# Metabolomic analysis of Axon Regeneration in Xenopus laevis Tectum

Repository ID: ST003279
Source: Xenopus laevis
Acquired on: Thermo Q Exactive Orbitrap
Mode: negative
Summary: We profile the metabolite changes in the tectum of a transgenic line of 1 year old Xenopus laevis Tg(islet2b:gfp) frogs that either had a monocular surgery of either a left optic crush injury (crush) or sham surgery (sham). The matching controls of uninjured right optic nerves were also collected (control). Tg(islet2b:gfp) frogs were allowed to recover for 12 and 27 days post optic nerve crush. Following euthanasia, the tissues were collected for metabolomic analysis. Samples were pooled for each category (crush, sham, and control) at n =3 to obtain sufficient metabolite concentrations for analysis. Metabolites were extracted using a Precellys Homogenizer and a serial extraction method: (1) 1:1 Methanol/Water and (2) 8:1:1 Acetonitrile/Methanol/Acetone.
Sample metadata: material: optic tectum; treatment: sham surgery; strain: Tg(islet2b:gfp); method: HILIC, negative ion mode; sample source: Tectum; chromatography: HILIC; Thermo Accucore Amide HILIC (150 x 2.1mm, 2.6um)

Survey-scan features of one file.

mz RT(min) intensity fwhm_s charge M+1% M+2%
164.8354 7.18 2.2e4 5 - - -
248.9606 7.18 1.8e4 3 - - -
132.8669 7.18 1.7e4 4 - - -
134.8638 7.18 1.1e4 5 - - -
170.8701 7.18 1.0e4 5 - - -
316.9482 7.18 6.2e3 4 - - -
172.9406 7.18 4.3e3 6 - - -
196.0723 7.18 3.9e3 8 - - -
384.9359 7.18 3.6e3 5 - - -
129.9748 7.18 3.2e3 12 - - -
180.9724 7.25 3.0e4 4 - - -
172.0873 7.25 2.7e4 5 - - -
82.9529 7.25 1.0e4 3 - - -
170.8701 7.25 6.5e3 3 - - -
238.9316 7.25 5.7e3 4 - - -
162.8383 7.27 4.0e4 4 - - -
102.9556 7.27 2.2e4 3 - - -
208.0643 7.27 1.5e4 4 - - -
164.8354 7.27 1.3e4 4 - - -
128.9586 7.27 9.3e3 4 - - -
210.0614 7.27 6.3e3 3 - - -
134.8639 7.27 5.7e3 4 - - -
196.9466 7.27 4.1e3 3 - - -
136.8621 7.27 2.4e3 3 - - -
789.5913 7.27 1.5e3 29 - - -
92.0058 7.38 1.4e4 5 - - -
92.9268 7.38 8.2e3 5 - - -
104.9527 7.38 7.5e3 6 - - -
89.0232 7.38 6.0e3 7 - - -
93.0067 7.38 5.0e3 8 - - -
87.7340 7.38 1.7e3 10 - - -
87.7333 7.41 1.4e3 21 - - -
164.8354 7.43 3.4e4 5 - - -
132.8669 7.43 2.5e4 3 - - -
208.0644 7.43 2.2e4 6 - - -
248.9606 7.43 2.0e4 8 - - -
170.8702 7.43 1.5e4 6 - - -
170.9435 7.43 1.2e4 6 - - -
238.9316 7.43 8.4e3 7 - - -
210.0614 7.43 7.5e3 7 - - -
180.8991 7.43 6.1e3 8 - - -
127.0002 7.43 4.5e3 7 - - -
113.9879 7.43 4.1e3 13 - - -
166.8325 7.43 4.0e3 6 - - -
129.9748 7.43 3.5e3 8 - - -
240.9287 7.43 3.4e3 7 - - -
146.9377 7.43 3.2e3 7 - - -
162.9116 7.43 3.2e3 6 - - -
157.0110 7.43 2.7e3 8 - - -
118.9297 7.43 2.7e3 7 - - -
230.8999 7.43 2.6e3 9 - - -
119.9459 7.43 2.6e3 8 - - -
286.0813 7.43 2.6e3 7 - - -
242.9436 7.43 2.5e3 6 - - -
179.9022 7.43 2.1e3 8 - - -
128.8770 7.43 1.9e3 8 - - -
192.9284 7.43 1.9e3 8 - - -
254.9058 7.43 1.9e3 12 - - -
182.8961 7.43 1.6e3 7 - - -
308.9167 7.43 1.5e3 12 - - -
262.9764 7.43 1.4e3 10 - - -
789.5749 7.43 1.4e3 15 - - -
190.9279 7.44 1.4e4 8 - - -
172.8672 7.44 8.3e3 5 - - -
174.9555 7.44 6.4e3 8 - - -
158.8459 7.44 6.2e3 7 - - -
136.8621 7.44 6.1e3 7 - - -
189.9310 7.44 4.9e3 5 - - -
258.9161 7.44 4.5e3 8 - - -
196.9465 7.44 4.3e3 7 - - -
228.9027 7.44 4.3e3 7 - - -
172.9406 7.44 3.8e3 5 - - -
208.9343 7.44 3.5e3 8 - - -
384.9359 7.44 3.4e3 7 - - -
306.9194 7.44 3.3e3 6 - - -
332.9223 7.44 2.9e3 7 - - -
235.0836 7.44 2.9e3 7 - - -
126.8800 7.44 2.6e3 6 - - -
326.9037 7.44 2.4e3 7 - - -
194.9882 7.44 2.3e3 4 - - -
215.0325 7.44 2.2e3 8 - - -
169.8732 7.44 1.9e3 7 - - -
330.9639 7.44 1.9e3 7 - - -
296.8906 7.44 1.8e3 12 - - -
174.8643 7.44 1.3e3 7 - - -
134.8639 7.48 1.2e4 10 - - -
316.9481 7.48 1.1e4 7 - - -
137.0082 7.48 7.3e3 6 - - -
264.9348 7.48 4.1e3 9 - - -
160.9147 7.48 3.6e3 9 - - -
114.9888 7.48 2.2e3 7 - - -
150.9407 7.48 2.0e3 8 - - -
789.5530 7.48 1.4e3 7 - - -
80.9736 7.53 1.9e4 4 - - -
82.9707 7.53 6.6e3 7 - - -
87.7317 7.53 1.6e3 10 - - -
160.8412 7.57 3.1e4 7 - - -
789.5412 7.60 2.0e3 12 - - -
80.9736 7.62 3.0e4 4 - - -
102.9556 7.62 1.3e4 3 - - -
